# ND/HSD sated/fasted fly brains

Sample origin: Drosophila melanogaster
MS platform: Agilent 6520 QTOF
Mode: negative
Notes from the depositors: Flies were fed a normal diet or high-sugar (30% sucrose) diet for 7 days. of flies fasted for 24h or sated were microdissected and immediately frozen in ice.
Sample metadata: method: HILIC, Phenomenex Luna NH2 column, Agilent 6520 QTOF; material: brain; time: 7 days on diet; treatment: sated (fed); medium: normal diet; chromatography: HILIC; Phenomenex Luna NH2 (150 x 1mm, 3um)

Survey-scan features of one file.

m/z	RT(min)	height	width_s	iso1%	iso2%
248.972	0.41	3.0e3	89	-	-
967.999	0.56	2.6e3	50	23	-
623.572	1.57	1.4e4	8	-	-
624.565	1.57	1.1e4	10	-	-
651.604	1.57	7.8e3	7	60	-
595.540	1.57	7.5e3	8	-	-
596.535	1.57	4.7e3	12	-	-
283.264	1.57	2.6e3	14	-	-
625.562	1.62	3.9e3	12	57	-
697.296	1.66	2.4e4	12	40	10
564.343	1.67	7.3e3	12	44	11
580.339	1.67	4.9e3	10	41	-
423.326	1.67	4.9e3	7	29	-
447.134	1.67	3.1e3	13	24	-
339.233	1.69	1.8e4	9	28	-
564.541	1.69	1.3e4	7	35	16
563.551	1.69	9.1e3	6	-	-
205.159	1.69	8.5e3	9	18	-
536.510	1.69	7.0e3	7	32	22
535.518	1.69	6.5e3	7	-	-
602.518	1.69	6.0e3	9	38	18
283.272	1.69	4.3e3	10	-	-
591.583	1.69	3.5e3	10	59	20
336.327	1.71	1.7e4	7	27	-
282.277	1.71	1.7e4	8	-	-
599.527	1.71	8.5e3	9	-	-
300.271	1.71	8.3e3	7	-	-
601.521	1.71	6.6e3	9	-	-
426.358	1.71	4.2e3	10	26	-
253.218	1.71	3.9e3	8	-	-
366.337	1.71	3.5e3	7	32	-
628.555	1.71	2.4e3	11	-	-
308.295	1.71	2.4e3	6	31	-
280.265	1.72	2.8e5	7	20	-
278.249	1.72	4.0e4	8	-	-
572.486	1.72	7.0e3	8	59	54
571.496	1.72	5.9e3	9	-	-
340.280	1.72	4.7e3	6	-	-
415.305	1.72	2.5e3	11	34	-
186.113	1.72	2.4e3	8	-	-
671.266	1.74	9.8e3	8	40	48
323.234	1.74	5.7e3	9	-	-
387.274	1.74	4.1e3	8	34	-
413.290	1.74	4.0e3	9	29	-
842.585	1.76	3.0e4	10	50	-
844.597	1.76	2.8e4	5	45	44
59.015	1.76	2.1e4	43	-	-
341.246	1.76	6.4e3	44	27	-
377.220	1.76	5.0e3	7	28	-
332.233	1.76	4.2e3	6	-	-
330.220	1.76	3.2e3	5	-	-
816.573	1.77	3.8e4	9	48	97
356.280	1.77	1.9e4	6	21	5
840.574	1.77	1.6e4	8	53	-
790.555	1.77	1.5e4	10	49	63
354.265	1.77	1.4e4	6	25	-
814.559	1.77	9.7e3	9	47	-
788.543	1.77	5.6e3	10	45	-
445.198	1.77	3.0e3	43	-	-
794.555	1.82	3.5e3	29	-	-
845.595	1.84	7.1e3	27	-	-
695.312	1.86	4.9e4	25	38	-
738.507	1.86	1.5e4	7	49	-
741.525	1.86	1.2e4	10	-	-
712.491	1.86	7.9e3	6	50	-
659.511	1.86	5.8e3	11	-	-
736.490	1.86	3.3e3	7	50	-
822.582	1.86	2.5e3	33	-	-
742.539	1.87	3.4e4	8	45	25
740.523	1.87	2.8e4	7	43	-
728.559	1.87	2.6e4	13	41	18
726.544	1.87	2.4e4	8	45	-
714.508	1.87	2.1e4	6	45	-
716.523	1.87	1.6e4	7	39	14
687.544	1.87	8.3e3	14	-	-
688.532	1.87	4.4e3	5	-	-
702.540	1.87	2.5e3	11	43	-
624.563	1.91	5.1e3	28	-	-
623.571	1.92	4.2e3	26	-	-
688.542	1.97	3.2e3	9	68	-
340.281	2.02	4.6e3	12	-	-
564.343	2.04	5.2e3	29	48	12
627.557	2.04	5.1e3	31	-	-
426.357	2.04	2.9e3	19	31	-
591.582	2.06	4.5e3	25	-	-
629.556	2.06	2.4e3	30	55	-
625.556	2.07	2.5e3	29	-	-
602.518	2.09	6.1e3	30	41	-
227.201	2.09	2.4e3	29	-	-
699.494	2.09	2.4e3	37	60	-
564.540	2.11	1.2e4	23	39	20
599.527	2.11	8.8e3	30	-	-
536.510	2.11	6.2e3	23	36	25
535.519	2.11	5.4e3	22	-	-
592.579	2.11	2.9e3	23	-	-
563.550	2.12	9.1e3	24	-	-
253.217	2.12	5.2e3	25	-	-
308.295	2.12	4.0e3	25	-	-
301.274	2.12	3.6e3	26	-	-
290.212	2.12	2.9e3	31	32	-
697.477	2.12	2.4e3	36	-	-
205.159	2.14	1.4e4	32	-	-
600.517	2.14	1.2e4	31	55	-
297.262	2.14	5.0e3	31	-	-
366.337	2.16	3.1e3	26	33	-
282.277	2.17	3.3e4	27	22	-
336.327	2.17	1.8e4	25	25	-
294.243	2.17	1.5e4	31	-	-
571.495	2.17	5.7e3	30	-	-
393.215	2.17	3.8e3	33	-	-
628.554	2.17	3.5e3	29	-	-
385.179	2.17	2.3e3	37	-	-
296.259	2.19	2.3e4	31	-	-
300.270	2.19	1.7e4	27	-	-
310.239	2.19	4.1e3	32	-	-
298.261	2.19	3.1e3	26	-	-
278.249	2.21	8.4e4	26	22	-
292.228	2.21	1.2e4	27	22	-
276.233	2.21	6.3e3	29	-	-
391.211	2.21	2.4e3	13	-	-
280.265	2.22	6.0e5	26	19	-
377.220	2.22	4.3e3	27	33	-
295.247	2.24	3.0e3	36	-	-
391.203	2.24	2.8e3	30	-	-
254.248	2.26	9.4e3	28	-	-
150.933	2.26	5.7e3	33	-	-
423.326	2.26	5.4e3	33	-	-
206.162	2.26	2.6e3	28	-	-
152.930	2.27	4.3e3	33	-	-
339.232	2.37	3.3e4	34	27	-
312.254	2.42	4.8e3	39	20	-
332.233	2.42	4.1e3	29	-	-
421.156	2.42	3.2e3	31	28	41
350.241	2.42	2.9e3	22	27	-
348.229	2.42	2.8e3	23	32	-
330.221	2.42	2.7e3	27	-	-
391.207	2.42	2.5e3	9	-	-
186.973	2.42	2.4e3	25	-	-
314.269	2.44	3.7e3	39	-	-
178.087	2.44	2.9e3	18	-	-
966.001	2.51	2.8e4	18	-	-
955.972	2.51	2.5e4	18	22	34
996.011	2.51	1.3e4	20	-	-
982.992	2.51	1.2e4	19	19	-
1001.919	2.51	1.0e4	25	-	-
1033.988	2.51	3.0e3	26	-	-
136.937	2.52	3.2e3	47	-	-
999.921	2.56	1.1e4	27	-	-
369.243	2.56	9.7e3	8	33	-
966.998	2.57	3.3e4	17	21	-
235.180	2.57	4.7e3	11	-	-
997.015	2.57	3.3e3	22	-	-
1015.983	2.57	2.7e3	16	-	-
1002.922	2.57	2.4e3	24	21	-
794.548	2.61	3.2e3	7	40	28
233.154	2.62	1.9e4	4	19	-
816.571	2.62	1.8e4	6	49	-
151.040	2.62	1.8e4	9	11	-
842.583	2.62	1.3e4	6	49	-
844.593	2.62	9.7e3	7	-	-
819.579	2.62	7.9e3	8	-	-
840.573	2.62	7.8e3	7	48	-
820.574	2.62	7.7e3	9	46	22
814.558	2.62	5.6e3	7	55	-
846.598	2.62	4.7e3	7	-	-
788.541	2.62	3.8e3	7	45	-
793.553	2.62	2.8e3	8	-	-
303.202	2.62	2.4e3	9	-	-
264.160	2.64	9.9e3	13	19	-
790.555	2.64	8.8e3	7	48	-
580.350	2.67	1.9e4	6	34	48
578.344	2.67	1.7e4	6	33	-
176.071	2.67	7.1e3	8	12	-
433.236	2.67	3.2e3	6	37	-
435.250	2.67	2.9e3	7	23	-
552.330	2.69	1.8e4	6	33	92
556.323	2.69	7.7e3	6	26	13
407.220	2.69	3.3e3	8	-	-
528.290	2.71	2.8e3	4	29	50
564.343	2.72	8.2e3	6	39	-
695.311	2.79	2.8e3	5	-	-
728.559	2.84	5.1e5	7	41	16
726.544	2.84	3.5e5	7	44	-
756.589	2.84	1.9e4	6	47	20
754.573	2.84	1.5e4	6	45	-
770.567	2.84	5.9e3	7	54	-
768.553	2.84	3.1e3	7	53	-
277.217	2.84	2.9e3	6	-	-
772.583	2.84	2.5e3	7	41	-
742.538	2.86	5.9e5	7	43	25
740.523	2.86	4.0e5	7	43	-
702.541	2.86	3.1e4	7	44	15
700.525	2.86	1.1e4	7	43	-
698.510	2.86	6.7e3	6	45	-
279.233	2.86	5.8e3	6	-	-
724.524	2.86	3.8e3	7	52	-
714.507	2.87	2.7e5	7	41	-
716.522	2.87	2.4e5	6	39	14
738.507	2.87	1.9e5	6	44	-
712.491	2.87	9.3e4	7	44	-
